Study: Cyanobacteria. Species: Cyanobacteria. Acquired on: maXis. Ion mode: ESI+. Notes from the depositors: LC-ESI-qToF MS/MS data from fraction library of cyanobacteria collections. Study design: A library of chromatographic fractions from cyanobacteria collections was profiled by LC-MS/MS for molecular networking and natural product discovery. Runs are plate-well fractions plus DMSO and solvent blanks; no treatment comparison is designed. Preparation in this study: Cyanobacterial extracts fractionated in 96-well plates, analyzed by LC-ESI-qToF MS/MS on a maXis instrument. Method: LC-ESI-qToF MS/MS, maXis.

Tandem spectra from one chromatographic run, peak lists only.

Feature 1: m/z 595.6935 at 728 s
{[217.0323,38] | [227.0608,55] | [395.2417,32] | [415.1660,42] | [524.5584,33] | [525.5464,100] | [555.7242,61] | [581.7688,38] | [592.7512,37] | [593.7401,73]}

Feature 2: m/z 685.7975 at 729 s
{[664.7801,25] | [683.7662,100]}

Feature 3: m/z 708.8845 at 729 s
{[439.4165,26] | [495.5059,100] | [496.5093,35] | [497.5133,8] | [551.5944,68] | [552.6009,18] | [607.6827,21] | [663.7748,74] | [664.7782,35] | [665.7825,8]}

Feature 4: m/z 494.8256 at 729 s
{[71.0154,18] | [159.0382,27] | [183.2332,22] | [227.0605,100] | [300.8183,21] | [336.7118,18] | [363.0987,21] | [411.4034,19] | [425.3469,18] | [429.4671,20]}

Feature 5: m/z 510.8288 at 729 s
{[102.1378,11] | [159.0466,12] | [168.9285,14] | [227.0603,12] | [381.9898,12] | [441.5077,20] | [507.5496,18] | [507.5809,29] | [508.5833,25] | [508.7925,100]}

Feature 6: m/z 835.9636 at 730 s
{[172.1772,9] | [173.1614,100] | [174.1644,15] | [227.0604,27] | [431.1224,5] | [567.1579,13] | [685.7711,5] | [703.2015,9] | [772.8622,4] | [833.0809,4]}

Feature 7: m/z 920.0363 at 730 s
{[257.2233,100] | [257.2580,15] | [258.2255,10] | [259.2062,17] | [261.2607,19] | [591.5521,12] | [755.9509,11] | [832.9507,10] | [877.0101,9] | [917.9917,10]}

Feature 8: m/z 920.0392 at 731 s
{[227.0637,17] | [257.2233,100] | [261.2556,51] | [501.5984,16] | [591.5457,24] | [677.6229,17] | [833.9477,23] | [858.0971,25] | [901.9796,18] | [902.9902,17]}

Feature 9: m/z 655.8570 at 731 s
{[130.0513,48] | [159.0713,45] | [227.0672,42] | [397.4236,45] | [522.7489,45] | [588.7383,45] | [600.7842,42] | [601.7505,47] | [653.7451,100] | [653.8367,72]}

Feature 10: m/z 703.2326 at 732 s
{[159.0348,33] | [227.0599,61] | [363.1021,29] | [431.1187,75] | [439.4180,44] | [495.5042,100] | [499.1401,23] | [551.5941,65] | [567.1609,23] | [663.7778,39]}

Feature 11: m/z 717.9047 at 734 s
{[149.1925,43] | [187.1491,45] | [363.0887,68] | [448.1264,59] | [486.6663,51] | [516.1349,100] | [714.8557,84] | [715.7599,75] | [715.8975,66] | [715.9398,68]}

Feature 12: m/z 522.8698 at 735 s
{[135.0614,59] | [180.1750,71] | [189.1583,58] | [209.8482,73] | [266.0927,66] | [368.4288,63] | [442.5229,62] | [455.5322,86] | [480.7437,100] | [520.5612,76]}

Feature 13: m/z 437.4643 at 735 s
{[107.1248,49] | [158.1443,50] | [183.1874,50] | [198.0716,66] | [203.1564,59] | [301.3210,100] | [333.3786,68] | [347.3368,50] | [413.2500,67] | [434.5035,62]}

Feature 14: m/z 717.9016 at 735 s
{[227.0617,100] | [251.1767,46] | [277.3440,45] | [322.0201,50] | [431.1183,74] | [688.2673,52] | [714.7891,60] | [715.7771,65] | [715.8348,93] | [715.8865,62]}

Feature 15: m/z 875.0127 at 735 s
{[217.2075,25] | [227.0594,100] | [282.2841,25] | [535.5186,25] | [593.5600,37] | [674.1995,30] | [770.9293,32] | [813.9236,29] | [871.9936,28] | [873.0421,26]}

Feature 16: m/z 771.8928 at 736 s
{[159.0425,26] | [227.0597,100] | [363.0996,33] | [431.1250,18] | [495.7972,19] | [499.1414,34] | [567.1735,39] | [635.1749,29] | [745.8740,15] | [770.3557,15]}

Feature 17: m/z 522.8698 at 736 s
{[454.7297,29] | [457.0749,29] | [463.5267,33] | [480.7398,100] | [481.7420,38] | [490.4366,28] | [519.0710,32] | [520.6020,34] | [520.7884,28] | [520.8282,30]}

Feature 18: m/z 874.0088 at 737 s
{[227.0615,100] | [266.0881,65] | [431.1147,64] | [455.5297,47] | [593.5607,42] | [813.9236,68] | [814.9249,60] | [872.0163,45] | [872.0801,59] | [872.2021,43]}

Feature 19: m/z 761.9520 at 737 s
{[227.0612,57] | [504.5195,30] | [632.6349,35] | [633.6407,45] | [634.6476,24] | [636.6677,47] | [720.8768,20] | [758.9550,20] | [759.7983,100] | [759.9507,36]}

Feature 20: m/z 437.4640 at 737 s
{[227.0578,66] | [253.0061,97] | [302.3180,62] | [317.3765,65] | [370.3564,78] | [371.3528,78] | [379.4151,69] | [434.5021,100] | [435.4328,69] | [435.4966,85]}

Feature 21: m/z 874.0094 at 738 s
{[227.0583,87] | [305.3149,65] | [456.5349,68] | [594.5665,100] | [674.2153,68] | [742.2340,56] | [770.9330,52] | [813.9300,73] | [814.9333,59] | [815.9147,52]}

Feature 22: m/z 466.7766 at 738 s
{[86.0413,63] | [149.0918,67] | [150.0981,65] | [227.0607,66] | [266.0915,94] | [308.2289,56] | [379.3258,100] | [399.3945,59] | [403.4295,56] | [464.0208,76]}

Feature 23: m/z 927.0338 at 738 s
{[227.0584,54] | [494.8089,55] | [539.4985,50] | [542.4856,100] | [551.5051,63] | [593.5496,48] | [684.6252,52] | [755.9387,73] | [858.0937,78] | [908.9725,55]}

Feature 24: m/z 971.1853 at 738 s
{[227.0625,100] | [363.1010,87] | [494.8028,76] | [578.5687,90] | [691.6976,42] | [692.7104,63] | [693.7244,56] | [703.2126,41] | [858.0092,47] | [860.0221,49]}

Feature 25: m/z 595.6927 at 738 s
{[203.2329,26] | [209.1999,28] | [227.0614,26] | [398.3174,29] | [431.1085,29] | [447.4343,25] | [493.7890,32] | [513.4953,26] | [525.5366,100] | [593.7602,43]}

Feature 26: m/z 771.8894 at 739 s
{[108.1364,22] | [159.0421,34] | [227.0592,100] | [363.0981,29] | [402.1355,10] | [431.1122,25] | [499.1441,22] | [500.1452,12] | [567.1600,26] | [635.1838,14]}

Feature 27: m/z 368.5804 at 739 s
{[95.1322,84] | [187.1464,70] | [201.1276,81] | [301.3213,100] | [303.3395,75] | [323.2425,100] | [327.3558,65] | [366.3192,89]}

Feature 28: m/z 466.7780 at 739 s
{[172.1927,45] | [244.0649,91] | [266.0901,98] | [386.3699,53] | [399.3946,43] | [433.1078,45] | [464.2638,49] | [464.3109,53] | [464.4818,43] | [464.5174,100]}

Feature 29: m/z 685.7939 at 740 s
{[111.0993,8] | [146.1574,9] | [227.0614,19] | [417.4720,9] | [493.4777,9] | [596.6269,10] | [619.6537,9] | [619.8333,9] | [652.7085,9] | [683.7633,100]}

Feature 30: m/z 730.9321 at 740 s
{[449.4930,43] | [450.4926,19] | [664.8242,12] | [684.9921,15] | [686.7692,32] | [687.7658,14] | [727.8103,100] | [728.8167,73] | [728.8986,22] | [729.0585,13]}

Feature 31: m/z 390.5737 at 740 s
{[103.0832,61] | [130.0505,100] | [189.1774,67] | [222.2109,68] | [245.2166,91] | [253.0061,86] | [302.2764,77] | [388.4253,91]}

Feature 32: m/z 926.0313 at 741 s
{[527.4600,46] | [539.4995,27] | [541.4840,30] | [542.4861,100] | [551.5094,28] | [628.5667,27] | [755.9445,27] | [858.0963,33] | [907.9741,57] | [908.9772,33]}

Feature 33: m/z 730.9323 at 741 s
{[159.0407,15] | [189.1938,13] | [363.1066,22] | [431.1211,18] | [437.4904,17] | [449.4936,29] | [686.7702,23] | [687.7737,22] | [727.8117,100] | [728.8127,54]}

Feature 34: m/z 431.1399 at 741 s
{[67.0229,8] | [93.0224,6] | [130.0477,8] | [159.0389,12] | [177.0392,6] | [227.0601,100] | [228.0632,21] | [298.1696,7] | [415.4536,11] | [428.4376,7]}

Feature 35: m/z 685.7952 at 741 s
{[207.2443,7] | [414.4886,7] | [448.1309,7] | [515.3550,7] | [547.7462,6] | [615.8835,9] | [619.8458,6] | [682.8508,10] | [683.6541,7] | [683.7621,100]}

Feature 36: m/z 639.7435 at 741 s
{[128.1466,89] | [230.0785,72] | [257.2273,72] | [263.8831,97] | [419.4219,78] | [469.9886,81] | [570.5974,100] | [572.6028,82] | [607.7074,90] | [637.6987,96]}

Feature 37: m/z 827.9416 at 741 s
{[441.4683,40] | [442.4572,70] | [443.4623,29] | [628.5618,28] | [707.7999,65] | [708.8050,33] | [767.8572,100] | [768.8582,49] | [769.8602,37] | [769.9078,31]}

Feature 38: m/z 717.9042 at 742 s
{[227.0601,83] | [244.0464,55] | [245.2332,45] | [380.1017,46] | [431.1154,56] | [448.1197,84] | [715.7668,100] | [715.9074,43]}

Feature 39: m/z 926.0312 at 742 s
{[527.4591,46] | [528.4653,35] | [541.4837,47] | [542.4874,100] | [543.4952,43] | [597.5344,32] | [627.5630,41] | [628.5659,48] | [907.9730,37] | [908.9848,34]}

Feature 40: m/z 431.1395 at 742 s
{[159.0393,16] | [227.0598,100] | [264.1032,5] | [301.3120,6] | [329.3358,7] | [363.1035,6] | [365.3906,6] | [375.3983,6] | [389.0347,7] | [429.5200,9]}

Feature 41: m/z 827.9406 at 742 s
{[159.0416,38] | [227.0614,32] | [442.4542,42] | [443.4577,30] | [707.8027,76] | [767.8519,100] | [768.8608,39] | [769.8700,32] | [823.9459,27] | [825.2375,27]}

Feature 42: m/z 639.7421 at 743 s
{[108.1324,57] | [144.1602,64] | [159.0516,56] | [227.0620,67] | [500.1538,58] | [510.5012,55] | [569.5938,57] | [571.5369,55] | [637.6902,74] | [637.9143,100]}

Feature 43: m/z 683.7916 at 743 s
{[157.1673,65] | [201.0516,77] | [305.3186,61] | [495.5160,81] | [553.6007,66] | [613.6240,77] | [680.8433,100] | [681.7114,61] | [681.7798,88] | [681.8530,61]}

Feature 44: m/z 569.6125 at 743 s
{[159.0392,91] | [227.0581,64] | [295.0851,40] | [363.0980,100] | [364.0988,42] | [431.1239,91] | [523.8170,36] | [566.8895,60] | [567.5759,42] | [567.7750,53]}

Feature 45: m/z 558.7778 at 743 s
{[231.2515,48] | [257.0904,51] | [279.3283,100] | [280.3295,66] | [305.3015,45] | [326.3166,47] | [377.3716,43] | [481.5269,43] | [490.7134,45] | [551.6456,45]}

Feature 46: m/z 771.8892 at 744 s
{[227.0585,100] | [431.1227,58] | [470.1533,19] | [499.1452,45] | [549.7776,20] | [567.1548,25] | [567.5669,19] | [635.1879,32] | [639.7232,23] | [769.9196,23]}

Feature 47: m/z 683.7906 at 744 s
{[165.1656,40] | [175.0275,48] | [272.3295,43] | [374.9631,53] | [399.4468,45] | [419.4266,41] | [426.4990,48] | [613.6468,100] | [668.9263,44] | [681.6706,46]}

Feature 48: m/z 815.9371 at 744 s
{[227.0608,100] | [240.0464,43] | [387.4626,46] | [535.5406,50] | [550.7673,47] | [635.2211,47] | [652.1960,45] | [813.9265,45] | [813.9734,68] | [814.0428,99]}

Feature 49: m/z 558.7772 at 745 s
{[150.1985,21] | [227.0613,21] | [279.3268,100] | [280.3329,23] | [353.0674,30] | [371.4036,34] | [388.1881,22] | [411.4606,22] | [454.3446,21] | [556.6073,22]}

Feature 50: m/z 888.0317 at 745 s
{[515.4885,24] | [531.4947,34] | [549.5061,31] | [559.5000,24] | [591.5420,100] | [592.5465,58] | [608.5583,38] | [609.5640,46] | [610.5637,32] | [611.5649,19]}

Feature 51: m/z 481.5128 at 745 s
{[105.1262,33] | [228.2143,38] | [295.2360,31] | [384.6867,38] | [411.4203,31] | [441.5129,100] | [442.5197,40] | [448.4590,37] | [479.4622,33] | [479.7635,42]}

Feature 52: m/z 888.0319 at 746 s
{[531.4983,23] | [549.5161,15] | [559.5049,26] | [591.5474,100] | [592.5485,42] | [608.5588,27] | [609.5634,55] | [610.5680,20] | [869.9750,22] | [885.9804,15]}

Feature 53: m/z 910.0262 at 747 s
{[494.4985,25] | [494.8076,19] | [520.4959,30] | [521.5002,31] | [522.5059,27] | [608.5829,19] | [631.5542,21] | [906.0080,100] | [907.0109,62] | [908.0140,20]}

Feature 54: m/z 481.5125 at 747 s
{[159.0429,46] | [227.0617,100] | [397.4181,40] | [409.3206,39] | [417.3356,41] | [439.4947,39] | [441.5183,85] | [442.5139,72] | [476.0503,43] | [479.4674,48]}

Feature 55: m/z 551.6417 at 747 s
{[171.1817,46] | [183.1531,38] | [227.0587,41] | [273.2572,38] | [287.2757,39] | [481.4992,74] | [493.7867,41] | [548.7654,100] | [549.7436,63] | [549.7781,87]}

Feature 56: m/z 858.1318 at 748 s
{[207.1980,10] | [291.3268,12] | [499.5788,12] | [501.5951,19] | [549.7481,10] | [643.7956,9] | [755.9467,100] | [756.9490,42] | [757.9500,26] | [856.0799,13]}

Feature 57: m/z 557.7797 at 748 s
{[131.0559,16] | [203.2107,14] | [217.0238,16] | [279.3246,100] | [280.3237,39] | [492.5200,14] | [515.5731,22] | [554.6604,18] | [555.1318,15] | [555.5611,34]}

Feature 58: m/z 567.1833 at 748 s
{[159.0390,46] | [160.0440,18] | [227.0621,100] | [254.2554,16] | [295.0823,37] | [363.1006,62] | [363.1460,16] | [375.2872,13] | [431.1244,20] | [443.9692,16]}

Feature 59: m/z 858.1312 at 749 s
{[227.0099,18] | [441.4020,19] | [499.4494,20] | [500.4603,19] | [571.5992,19] | [579.9265,17] | [643.6509,16] | [755.7589,100] | [756.7612,65] | [757.7663,29]}

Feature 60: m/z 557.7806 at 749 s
{[135.0356,17] | [227.0094,16] | [279.2604,100] | [280.2560,47] | [352.9742,24] | [554.6575,15] | [554.9902,15] | [555.4218,20] | [555.5916,18] | [556.1863,19]}

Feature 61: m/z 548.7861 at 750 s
{[215.1433,53] | [225.2439,47] | [247.2654,47] | [298.3387,48] | [479.2478,49] | [479.5789,55] | [481.3723,100] | [482.3847,56] | [483.3513,48] | [483.3863,47]}
